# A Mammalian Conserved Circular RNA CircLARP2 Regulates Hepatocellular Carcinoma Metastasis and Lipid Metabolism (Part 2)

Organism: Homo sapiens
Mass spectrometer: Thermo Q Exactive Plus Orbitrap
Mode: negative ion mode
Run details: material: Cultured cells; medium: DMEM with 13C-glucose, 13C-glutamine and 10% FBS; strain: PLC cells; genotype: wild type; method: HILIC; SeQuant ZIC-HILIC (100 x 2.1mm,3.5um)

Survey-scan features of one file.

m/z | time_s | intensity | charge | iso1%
736.529 | 565 | 2.5e5 | 1 | 45
774.543 | 565 | 2.0e5 | 1 | 47
761.574 | 565 | 1.9e5 | - | -
845.642 | 566 | 2.4e5 | 1 | 67
833.602 | 566 | 8.9e5 | 1 | 53
830.592 | 566 | 6.6e5 | 1 | 51
843.636 | 566 | 2.0e5 | - | -
844.639 | 566 | 1.8e5 | - | -
792.555 | 569 | 1.9e5 | 1 | 60
724.529 | 570 | 2.2e5 | 1 | 49
736.529 | 570 | 2.0e5 | 1 | 49
804.576 | 571 | 4.1e5 | 1 | 50
807.586 | 571 | 3.9e5 | 1 | 44
819.627 | 571 | 3.5e5 | 1 | 52
817.620 | 571 | 3.0e5 | 1 | 80
816.617 | 571 | 2.3e5 | - | -
815.613 | 571 | 2.0e5 | - | -
779.586 | 571 | 2.0e5 | - | -
814.610 | 571 | 1.7e5 | - | -
769.549 | 571 | 7.0e5 | 1 | 45
780.587 | 571 | 2.4e5 | - | -
781.591 | 571 | 2.2e5 | - | -
778.583 | 571 | 2.1e5 | - | -
782.594 | 571 | 2.0e5 | - | -
783.597 | 571 | 1.9e5 | 1 | 58
774.540 | 572 | 2.3e5 | 1 | 50
844.639 | 572 | 2.0e5 | - | -
843.636 | 572 | 1.9e5 | - | -
830.592 | 573 | 3.6e5 | 1 | 55
845.642 | 573 | 2.3e5 | 1 | 69
833.602 | 573 | 4.3e5 | 1 | 48
748.559 | 575 | 2.2e5 | - | -
838.595 | 575 | 1.7e5 | 1 | 57
750.541 | 576 | 2.9e5 | 1 | 43
757.590 | 576 | 2.9e5 | 1 | 68
755.586 | 576 | 2.0e5 | - | -
756.588 | 576 | 2.3e5 | - | -
754.582 | 576 | 1.8e5 | - | -
134.894 | 576 | 3.3e5 | - | -
719.534 | 577 | 7.5e5 | 1 | 52
